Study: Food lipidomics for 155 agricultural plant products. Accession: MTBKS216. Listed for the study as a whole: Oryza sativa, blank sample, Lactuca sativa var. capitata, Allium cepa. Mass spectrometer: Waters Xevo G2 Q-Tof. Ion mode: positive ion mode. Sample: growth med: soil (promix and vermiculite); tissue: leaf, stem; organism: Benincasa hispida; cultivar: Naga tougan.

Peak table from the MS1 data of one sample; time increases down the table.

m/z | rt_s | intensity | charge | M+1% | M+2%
129.1034 | 774 | 3.7e2 | - | - | -
689.4843 | 775 | 3.3e2 | - | - | -
714.5149 | 775 | 5.1e2 | - | - | -
713.4766 | 775 | 3.5e2 | - | - | -
186.0438 | 775 | 4.3e2 | - | - | -
713.4954 | 775 | 3.6e2 | - | - | -
219.0954 | 776 | 3.5e2 | - | - | -
710.4770 | 776 | 4.6e2 | - | - | -
217.1106 | 776 | 4.3e2 | - | - | -
691.5125 | 776 | 4.4e2 | - | - | -
712.4800 | 777 | 5.0e2 | - | - | -
155.1187 | 777 | 3.5e2 | - | - | -
207.1600 | 777 | 4.9e2 | - | - | -
111.0933 | 778 | 3.5e2 | - | - | -
714.5084 | 778 | 4.7e2 | - | - | -
690.5128 | 778 | 4.7e2 | - | - | -
137.1066 | 778 | 3.4e2 | - | - | -
190.9569 | 778 | 9.0e2 | - | - | -
169.1343 | 779 | 5.6e2 | - | - | -
129.0982 | 779 | 4.4e2 | - | - | -
688.4942 | 779 | 7.3e2 | 1 | 47 | -
167.0141 | 779 | 3.3e2 | - | - | -
690.4972 | 780 | 4.3e2 | - | - | -
200.0597 | 780 | 3.5e2 | - | - | -
128.1056 | 781 | 4.4e2 | - | - | -
710.4546 | 781 | 3.8e2 | - | - | -
251.1779 | 781 | 3.6e2 | - | - | -
129.1018 | 781 | 3.4e2 | - | - | -
144.9809 | 781 | 6.0e2 | - | - | -
151.1239 | 782 | 5.6e2 | - | - | -
111.0895 | 782 | 5.0e2 | - | - | -
714.4960 | 782 | 3.3e2 | - | - | -
688.4876 | 783 | 4.5e2 | - | - | -
142.1218 | 783 | 3.8e2 | - | - | -
183.1500 | 784 | 3.5e2 | - | - | -
712.4933 | 784 | 3.6e2 | - | - | -
186.0413 | 784 | 5.5e2 | - | - | -
169.1358 | 784 | 4.7e2 | - | - | -
714.5092 | 784 | 3.5e2 | - | - | -
171.1463 | 785 | 4.4e2 | - | - | -
186.0486 | 785 | 4.0e2 | - | - | -
207.1574 | 785 | 4.1e2 | - | - | -
149.9318 | 786 | 9.5e2 | - | - | -
139.9997 | 786 | 4.5e2 | - | - | -
155.1034 | 786 | 3.4e2 | - | - | -
146.9792 | 787 | 5.1e2 | - | - | -
114.0873 | 787 | 3.2e2 | - | - | -
111.0930 | 788 | 3.4e2 | - | - | -
149.0206 | 789 | 3.3e2 | - | - | -
186.0440 | 789 | 3.6e2 | - | - | -
171.1531 | 791 | 4.3e2 | - | - | -
169.1283 | 791 | 4.2e2 | - | - | -
170.1255 | 793 | 5.3e2 | - | - | -
149.9390 | 793 | 4.4e2 | - | - | -
188.9626 | 793 | 6.3e2 | - | - | -
170.1298 | 794 | 1.0e3 | - | - | -
146.9818 | 794 | 8.5e2 | - | - | -
171.1497 | 796 | 7.0e2 | - | - | -
128.1111 | 796 | 4.3e2 | - | - | -
129.1039 | 796 | 4.1e2 | - | - | -
128.1047 | 796 | 3.2e2 | - | - | -
114.0895 | 796 | 3.5e2 | - | - | -
190.9586 | 796 | 9.1e2 | - | - | -
169.1352 | 796 | 4.4e2 | - | - | -
169.1314 | 797 | 3.9e2 | - | - | -
688.4770 | 797 | 5.0e2 | - | - | -
103.9574 | 797 | 4.4e2 | - | - | -
146.9808 | 798 | 1.3e3 | - | - | -
170.1261 | 798 | 4.0e2 | - | - | -
251.1868 | 799 | 3.2e2 | - | - | -
155.1080 | 800 | 3.4e2 | - | - | -
188.9580 | 801 | 7.1e2 | - | - | -
170.1342 | 801 | 5.2e2 | - | - | -
170.1260 | 801 | 6.0e2 | - | - | -
128.1054 | 802 | 3.5e2 | - | - | -
197.0013 | 802 | 3.3e2 | - | - | -
147.9340 | 804 | 7.6e2 | - | - | -
149.0231 | 805 | 3.4e2 | - | - | -
792.5672 | 805 | 9.6e2 | - | - | -
207.1605 | 806 | 4.8e2 | - | - | -
169.1335 | 806 | 3.7e2 | - | - | -
197.0013 | 807 | 3.4e2 | - | - | -
111.0939 | 808 | 3.2e2 | - | - | -
169.1297 | 809 | 3.7e2 | - | - | -
182.9838 | 810 | 4.0e2 | - | - | -
688.4838 | 810 | 3.6e2 | - | - | -
207.1571 | 810 | 3.2e2 | - | - | -
188.9604 | 812 | 8.1e2 | - | - | -
185.1167 | 812 | 5.0e2 | - | - | -
207.1641 | 812 | 3.7e2 | - | - | -
169.1343 | 812 | 3.3e2 | - | - | -
171.1516 | 813 | 1.1e3 | - | - | -
129.1019 | 814 | 4.0e2 | - | - | -
183.1391 | 814 | 3.5e2 | - | - | -
197.0019 | 814 | 3.5e2 | - | - | -
149.9323 | 815 | 9.4e2 | - | - | -
258.1147 | 815 | 3.4e2 | - | - | -
147.9291 | 816 | 8.3e2 | - | - | -
111.0922 | 816 | 5.5e2 | - | - | -
146.9827 | 816 | 8.8e2 | - | - | -
188.9578 | 817 | 8.0e2 | - | - | -
128.1082 | 818 | 3.5e2 | - | - | -
147.9363 | 819 | 7.7e2 | - | - | -
169.1324 | 819 | 4.3e2 | - | - | -
199.1688 | 819 | 4.0e2 | - | - | -
190.9595 | 820 | 9.7e2 | - | - | -
196.9995 | 820 | 4.3e2 | - | - | -
111.0896 | 821 | 3.8e2 | - | - | -
147.9288 | 821 | 7.8e2 | - | - | -
128.1090 | 821 | 4.6e2 | - | - | -
188.9610 | 822 | 7.8e2 | - | - | -
155.9727 | 822 | 4.4e2 | - | - | -
183.1521 | 822 | 3.8e2 | - | - | -
207.1599 | 822 | 3.4e2 | - | - | -
170.1305 | 823 | 6.2e2 | - | - | -
171.1520 | 824 | 6.9e2 | - | - | -
128.1081 | 824 | 3.5e2 | - | - | -
183.1386 | 824 | 3.3e2 | - | - | -
146.9786 | 825 | 7.3e2 | - | - | -
171.1467 | 826 | 7.2e2 | - | - | -
147.9331 | 826 | 1.1e3 | - | - | -
146.9833 | 827 | 8.9e2 | - | - | -
149.9328 | 828 | 8.1e2 | - | - | -
169.1327 | 828 | 4.5e2 | - | - | -
207.1592 | 828 | 4.4e2 | - | - | -
146.9799 | 829 | 6.0e2 | - | - | -
151.1210 | 829 | 3.6e2 | - | - | -
197.0006 | 829 | 3.6e2 | - | - | -
190.9561 | 829 | 8.2e2 | - | - | -
128.1071 | 829 | 3.2e2 | - | - | -
129.1017 | 829 | 6.9e2 | - | - | -
155.9743 | 830 | 3.8e2 | - | - | -
190.9587 | 830 | 6.9e2 | - | - | -
158.1498 | 831 | 4.0e2 | - | - | -
147.9299 | 831 | 8.3e2 | - | - | -
144.9756 | 832 | 3.4e2 | - | - | -
170.1328 | 833 | 5.2e2 | - | - | -
258.1199 | 833 | 3.7e2 | - | - | -
199.1653 | 833 | 6.6e2 | - | - | -
169.1361 | 836 | 4.4e2 | - | - | -
190.9594 | 837 | 7.5e2 | - | - | -
139.0446 | 837 | 3.6e2 | - | - | -
142.1252 | 837 | 6.2e2 | - | - | -
144.9838 | 838 | 1.1e3 | - | - | -
182.9873 | 838 | 3.2e2 | - | - | -
188.9588 | 839 | 1.1e3 | - | - | -
146.9807 | 839 | 7.8e2 | - | - | -
128.1041 | 839 | 5.7e2 | - | - | -
171.1554 | 839 | 3.7e2 | - | - | -
197.0007 | 840 | 4.2e2 | - | - | -
138.0721 | 840 | 4.6e2 | - | - | -
125.1090 | 840 | 3.3e2 | - | - | -
141.0872 | 841 | 3.9e2 | - | - | -
146.9823 | 844 | 6.3e2 | - | - | -
171.1488 | 845 | 1.0e3 | - | - | -
170.1299 | 845 | 6.8e2 | - | - | -
199.1720 | 845 | 6.8e2 | - | - | -
171.1569 | 846 | 4.7e2 | - | - | -
169.1294 | 847 | 3.6e2 | - | - | -
169.1342 | 848 | 3.4e2 | - | - | -
146.9855 | 849 | 3.9e2 | - | - | -
167.1076 | 849 | 4.8e2 | - | - | -
213.1882 | 850 | 3.9e2 | - | - | -
171.1349 | 851 | 5.5e2 | - | - | -
128.1110 | 851 | 3.4e2 | - | - | -
188.9598 | 852 | 1.1e3 | - | - | -
144.9876 | 852 | 8.6e2 | - | - | -
149.9322 | 856 | 1.0e3 | - | - | -
199.1720 | 857 | 4.1e2 | - | - | -
128.1071 | 857 | 3.9e2 | - | - | -
124.0853 | 857 | 7.9e2 | - | - | -
171.1390 | 857 | 4.0e2 | - | - | -
391.2807 | 858 | 6.2e2 | - | - | -
128.1073 | 860 | 4.1e2 | - | - | -
190.9589 | 860 | 7.2e2 | - | - | -
170.1314 | 860 | 6.8e2 | - | - | -
213.1820 | 861 | 6.0e2 | - | - | -
188.9586 | 861 | 9.5e2 | - | - | -
190.9625 | 862 | 4.0e2 | - | - | -
171.1478 | 862 | 9.0e2 | - | - | -
114.0927 | 862 | 3.3e2 | - | - | -
144.9869 | 863 | 7.0e2 | - | - | -
190.9598 | 863 | 6.0e2 | - | - | -
155.9747 | 864 | 3.2e2 | - | - | -
199.1738 | 865 | 3.5e2 | - | - | -
118.0874 | 867 | 3.9e2 | - | - | -
127.0742 | 869 | 4.9e2 | - | - | -
